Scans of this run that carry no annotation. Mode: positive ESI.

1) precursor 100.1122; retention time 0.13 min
53.039 | 3.44
55.054 | 100.00
83.083 | 76.66

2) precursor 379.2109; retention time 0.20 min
100.973 | 4.11
149.022 | 20.10
154.932 | 14.79
172.942 | 5.64
196.943 | 10.94
198.959 | 5.22
214.953 | 100.00
232.969 | 8.33
256.964 | 32.32
257.004 | 8.91
258.944 | 12.23
258.966 | 23.05
275.012 | 8.89
276.967 | 3.24
279.088 | 3.26
280.096 | 9.46
316.904 | 3.47
318.961 | 6.61
318.997 | 10.10

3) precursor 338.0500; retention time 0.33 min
71.035 | 16.92
73.031 | 4.61
88.060 | 14.72
90.057 | 3.73
105.086 | 4.21
177.035 | 96.78
179.031 | 100.00
232.032 | 8.33
285.035 | 11.83

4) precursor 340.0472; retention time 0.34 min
71.038 | 13.66
73.036 | 6.91
88.065 | 10.80
90.061 | 5.29
177.043 | 33.62
179.040 | 100.00
181.037 | 33.98
232.045 | 4.87
234.039 | 4.77
285.048 | 5.58
287.043 | 9.67

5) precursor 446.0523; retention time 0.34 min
71.039 | 4.53
88.065 | 7.26
90.062 | 3.55
177.043 | 70.51
179.040 | 100.00
181.037 | 22.83
196.067 | 4.46
230.049 | 6.14
232.043 | 15.28
234.041 | 4.52
283.051 | 15.49
285.047 | 51.61
287.046 | 34.84
336.052 | 6.77
338.051 | 43.04
339.052 | 4.63
340.046 | 51.66
342.042 | 4.84
391.058 | 6.69
393.045 | 5.86
444.056 | 3.41
446.051 | 7.09

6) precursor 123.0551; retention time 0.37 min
51.023 | 4.77
52.019 | 3.37
52.032 | 3.29
53.038 | 17.30
78.031 | 38.07
79.038 | 3.09
80.047 | 100.00
96.041 | 4.54
106.025 | 6.53

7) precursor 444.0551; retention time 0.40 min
112.895 | 86.67
114.893 | 64.79
136.941 | 55.27
165.966 | 100.00
181.965 | 19.73
207.990 | 12.17
218.939 | 7.49
234.912 | 8.19
247.911 | 10.63
247.967 | 7.97
262.757 | 8.20
268.838 | 10.14
269.838 | 16.63
270.836 | 16.66
271.812 | 11.13
271.827 | 13.92
284.815 | 14.23
285.817 | 17.11
287.945 | 8.59
293.883 | 8.68
295.876 | 23.22
303.937 | 23.54
308.835 | 8.90
308.850 | 17.80
316.941 | 18.03
317.064 | 9.01
332.893 | 9.23
345.766 | 9.41
345.841 | 12.55
345.887 | 9.42
345.931 | 27.20
345.952 | 38.72
346.004 | 14.65
346.128 | 31.40
361.970 | 31.03
369.848 | 12.98

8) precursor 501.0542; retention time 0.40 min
112.896 | 100.00
114.892 | 43.02
136.940 | 49.98
138.939 | 77.90
140.934 | 15.18
218.941 | 24.16
220.940 | 52.18
222.942 | 15.44
222.986 | 22.54
234.919 | 13.77
236.913 | 46.70
238.912 | 19.55
238.932 | 10.09
244.782 | 23.83
246.787 | 19.66
260.767 | 13.62
262.760 | 30.21
268.834 | 47.29
270.831 | 55.06
292.876 | 19.09
302.946 | 15.63
304.995 | 11.40
305.036 | 12.84
318.919 | 46.15
320.915 | 73.83
336.693 | 28.95
336.900 | 21.47
344.761 | 28.55
366.815 | 10.94
400.924 | 31.60
402.726 | 34.68
402.920 | 10.38
418.686 | 15.03
424.767 | 14.01
426.756 | 15.18
488.834 | 12.63

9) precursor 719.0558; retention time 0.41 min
112.895 | 28.17
114.890 | 9.19
136.940 | 31.40
210.873 | 8.92
218.942 | 21.04
234.917 | 35.67
268.832 | 33.25
276.903 | 16.00
284.805 | 17.46
292.874 | 100.00
294.878 | 15.27
300.949 | 12.48
308.849 | 25.56
310.845 | 13.39
316.922 | 31.79
332.896 | 30.08
358.740 | 11.02
390.855 | 14.70
414.900 | 13.83
424.768 | 18.32
440.738 | 22.74
456.899 | 9.84
464.779 | 9.76
470.758 | 9.47
472.845 | 11.25
496.902 | 11.89
522.740 | 27.71
538.711 | 13.50
538.888 | 28.88
546.803 | 9.07
554.687 | 9.14
554.853 | 14.47
562.753 | 23.01
620.722 | 16.52
620.809 | 16.92
620.881 | 9.67

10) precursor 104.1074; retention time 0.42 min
58.068 | 66.85
59.075 | 7.21
60.084 | 73.19
104.109 | 100.00

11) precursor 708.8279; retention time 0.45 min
136.940 | 25.66
218.944 | 16.55
234.918 | 52.59
316.921 | 56.64
332.895 | 62.16
414.897 | 42.68
430.873 | 12.50
512.875 | 78.22
528.849 | 13.49
610.851 | 100.00
708.830 | 58.54

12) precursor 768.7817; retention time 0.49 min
176.870 | 4.97
234.908 | 34.38
292.870 | 12.80
294.926 | 70.59
316.844 | 13.31
392.907 | 100.00
414.920 | 22.85
438.989 | 15.67
461.196 | 32.11
490.819 | 24.84
490.844 | 8.28
490.863 | 24.85
490.891 | 8.28
512.907 | 59.24
572.894 | 62.63
610.754 | 36.94
610.785 | 18.47
670.823 | 14.52
670.862 | 19.36
708.659 | 19.90
708.743 | 29.85
708.907 | 89.54

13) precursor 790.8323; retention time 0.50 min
176.880 | 6.07
332.904 | 4.16
512.872 | 3.45
534.799 | 5.28
605.551 | 100.00
605.591 | 8.42
686.692 | 7.97
730.620 | 6.17
790.826 | 7.49

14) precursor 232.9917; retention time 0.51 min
55.059 | 0.90
68.909 | 1.00
69.046 | 3.69
136.947 | 0.94
138.134 | 1.42
146.882 | 1.95
150.982 | 1.98
151.126 | 8.18
172.908 | 4.51
232.993 | 100.00

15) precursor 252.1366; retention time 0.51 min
59.052 | 3.45
101.061 | 7.53
131.084 | 5.14
150.025 | 3.67
179.109 | 6.01
207.178 | 6.46
235.168 | 100.00
252.135 | 87.94

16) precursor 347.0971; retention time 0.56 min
120.966 | 100.00
238.176 | 3.53
287.078 | 79.15
287.104 | 7.28

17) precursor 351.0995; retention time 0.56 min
112.892 | 7.00
167.019 | 6.81
181.088 | 5.32
252.910 | 8.38
351.102 | 100.00

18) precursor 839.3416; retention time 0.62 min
425.135 | 27.34
453.167 | 100.00
839.339 | 12.48

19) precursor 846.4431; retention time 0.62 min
119.086 | 11.64
135.081 | 3.42
281.139 | 7.10
415.212 | 100.00
432.239 | 44.63
846.443 | 18.10

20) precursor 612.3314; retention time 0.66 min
91.054 | 5.30
181.100 | 5.19
195.037 | 4.64
196.037 | 5.63
198.128 | 100.00
198.186 | 3.76
552.145 | 16.22
612.337 | 51.56

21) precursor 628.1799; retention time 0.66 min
422.996 | 5.37
555.098 | 22.83
611.159 | 100.00
628.186 | 48.00

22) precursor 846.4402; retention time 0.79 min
119.086 | 10.30
281.139 | 5.32
415.213 | 100.00
432.240 | 33.23
846.445 | 12.16

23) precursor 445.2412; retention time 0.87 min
59.062 | 20.72
85.032 | 0.75
133.093 | 1.18
148.118 | 0.74
195.035 | 6.26
202.956 | 0.87
202.979 | 1.16
220.972 | 3.49
325.201 | 1.10
333.092 | 1.12
353.290 | 1.15
369.201 | 3.13
384.969 | 0.80
428.149 | 1.69
445.247 | 100.00

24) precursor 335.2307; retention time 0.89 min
59.062 | 100.00
335.230 | 73.83

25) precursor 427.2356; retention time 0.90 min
59.062 | 33.37
100.114 | 1.62
133.084 | 1.18
159.079 | 1.62
195.038 | 3.58
232.994 | 4.04
284.171 | 1.30
295.307 | 1.76
410.314 | 3.46
410.328 | 2.51
427.234 | 100.00

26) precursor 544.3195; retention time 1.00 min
88.075 | 41.97
100.110 | 12.95
112.087 | 3.32
116.966 | 5.09
119.083 | 3.43
119.091 | 5.14
130.080 | 7.16
161.132 | 14.94
177.125 | 10.97
184.066 | 8.52
199.114 | 6.64
220.960 | 4.66
261.107 | 7.61
263.128 | 7.64
277.110 | 10.45
281.143 | 7.90
308.235 | 22.04
337.047 | 8.65
365.138 | 6.00
365.167 | 14.99
414.076 | 6.39
415.059 | 15.98
424.177 | 27.47
424.194 | 5.66
457.223 | 10.07
457.260 | 85.56
470.117 | 9.36
471.126 | 70.69
471.145 | 23.85
484.235 | 13.81
485.214 | 6.91
485.234 | 10.37
527.152 | 12.61
527.188 | 100.00
527.263 | 50.46
527.405 | 10.81

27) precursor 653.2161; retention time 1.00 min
59.062 | 15.25
437.199 | 3.93
531.131 | 3.47
533.163 | 3.48
556.417 | 2.66
556.432 | 6.21
591.062 | 1.83
591.151 | 4.57
591.228 | 2.75
593.158 | 5.50
636.407 | 5.69
653.210 | 100.00

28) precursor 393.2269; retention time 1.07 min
71.089 | 15.11
149.024 | 85.59
272.943 | 100.00

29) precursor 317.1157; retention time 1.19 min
98.974 | 13.99
130.936 | 2.95
152.921 | 4.78
196.917 | 13.56
196.953 | 7.53
219.089 | 5.08
246.232 | 4.04
256.964 | 87.79
257.968 | 4.14
259.086 | 4.15
259.161 | 4.15
274.973 | 9.26
274.987 | 3.20
282.252 | 12.45
300.231 | 6.70
300.258 | 6.32
317.118 | 100.00

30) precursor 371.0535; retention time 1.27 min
59.063 | 33.54
85.037 | 5.85
106.054 | 1.63
116.967 | 50.15
118.979 | 6.92
129.058 | 3.60
159.016 | 10.00
159.033 | 8.00
161.028 | 2.01
195.035 | 37.99
195.043 | 6.65
215.085 | 17.46
262.098 | 5.14
268.950 | 3.90
280.102 | 5.31
293.176 | 5.44
310.892 | 2.80
371.054 | 100.00

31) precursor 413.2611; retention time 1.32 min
59.064 | 1.01
146.872 | 1.59
148.891 | 2.67
195.037 | 1.83
195.120 | 1.22
232.983 | 22.35
250.993 | 4.50
293.002 | 23.73
311.021 | 3.08
321.216 | 2.74
353.023 | 2.26
353.060 | 2.05
395.302 | 0.87
413.263 | 100.00

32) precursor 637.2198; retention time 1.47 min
59.063 | 16.19
292.233 | 0.69
349.167 | 0.67
443.383 | 0.76
517.345 | 0.61
517.362 | 1.33
533.202 | 0.83
620.436 | 4.53
637.215 | 100.00

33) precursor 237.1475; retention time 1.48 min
88.938 | 7.12
98.977 | 5.56
114.951 | 6.70
116.968 | 100.00
134.979 | 8.24
158.999 | 3.33
195.037 | 92.68

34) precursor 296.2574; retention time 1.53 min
59.052 | 3.86
95.086 | 6.53
114.951 | 5.39
116.967 | 39.58
117.973 | 16.37
134.985 | 3.89
135.066 | 5.84
145.120 | 4.03
149.024 | 100.00
166.010 | 22.34
167.036 | 10.82
184.016 | 15.89
195.034 | 7.01
195.045 | 32.06
196.040 | 38.35
197.031 | 17.63
205.086 | 17.98
237.081 | 6.45
238.091 | 20.67
240.085 | 14.27
261.161 | 5.41
279.157 | 39.16
279.229 | 5.59
280.188 | 8.40

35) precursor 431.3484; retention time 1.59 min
59.063 | 61.43
116.970 | 22.00
134.982 | 6.21
195.035 | 50.73
237.081 | 100.00
251.182 | 4.84
317.304 | 4.08
349.176 | 7.14
414.305 | 6.22
431.350 | 88.57

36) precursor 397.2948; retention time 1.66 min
55.058 | 0.74
71.099 | 1.25
85.032 | 0.91
89.061 | 2.81
101.062 | 1.49
115.085 | 1.06
121.063 | 2.18
133.064 | 2.29
133.091 | 1.72
135.083 | 2.59
145.105 | 2.39
149.020 | 14.56
150.026 | 7.11
165.089 | 6.69
174.921 | 4.59
195.031 | 2.08
199.106 | 0.70
207.102 | 2.14
216.948 | 1.09
247.206 | 5.84
250.084 | 0.78
256.960 | 3.58
256.975 | 3.97
263.127 | 2.81
271.143 | 2.45
271.158 | 17.08
277.033 | 7.43
277.202 | 11.73
293.178 | 3.39
293.295 | 17.22
295.211 | 0.85
337.219 | 1.82
337.235 | 1.37
380.210 | 13.05
397.291 | 100.00

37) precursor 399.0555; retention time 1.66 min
59.064 | 9.77
59.071 | 3.91
85.027 | 11.39
85.033 | 3.52
147.122 | 3.08
176.950 | 10.14
199.073 | 16.14
205.074 | 14.56
217.021 | 22.48
256.961 | 34.64
296.294 | 43.77
297.182 | 8.77
299.159 | 49.64
338.967 | 100.00

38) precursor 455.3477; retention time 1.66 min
59.063 | 4.35
258.249 | 3.64
283.277 | 3.28
313.275 | 16.08
314.276 | 100.00
437.281 | 5.91
455.354 | 8.34

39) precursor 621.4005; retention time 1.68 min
184.073 | 9.22
367.194 | 71.44
522.354 | 24.11
561.222 | 14.04
619.417 | 2.36
621.395 | 100.00

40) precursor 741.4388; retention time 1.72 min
217.015 | 3.74
232.981 | 7.76
324.907 | 3.67
427.009 | 19.87
427.027 | 9.98
445.025 | 4.82
487.207 | 100.00
487.243 | 5.61
496.343 | 13.59
518.321 | 3.47
681.205 | 3.98
681.233 | 11.18
741.434 | 20.75

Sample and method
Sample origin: Mus musculus
Study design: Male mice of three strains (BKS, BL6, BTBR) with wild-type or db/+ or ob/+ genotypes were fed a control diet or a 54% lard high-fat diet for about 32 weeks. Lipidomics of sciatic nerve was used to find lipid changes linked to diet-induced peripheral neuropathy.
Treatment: control diet
Genotype: db/+ heterozygote
Time: 36 weeks of age
Strain: BKS (C57BLKS/J)
Method: QTOF positive mode
Material: sciatic nerve
Title: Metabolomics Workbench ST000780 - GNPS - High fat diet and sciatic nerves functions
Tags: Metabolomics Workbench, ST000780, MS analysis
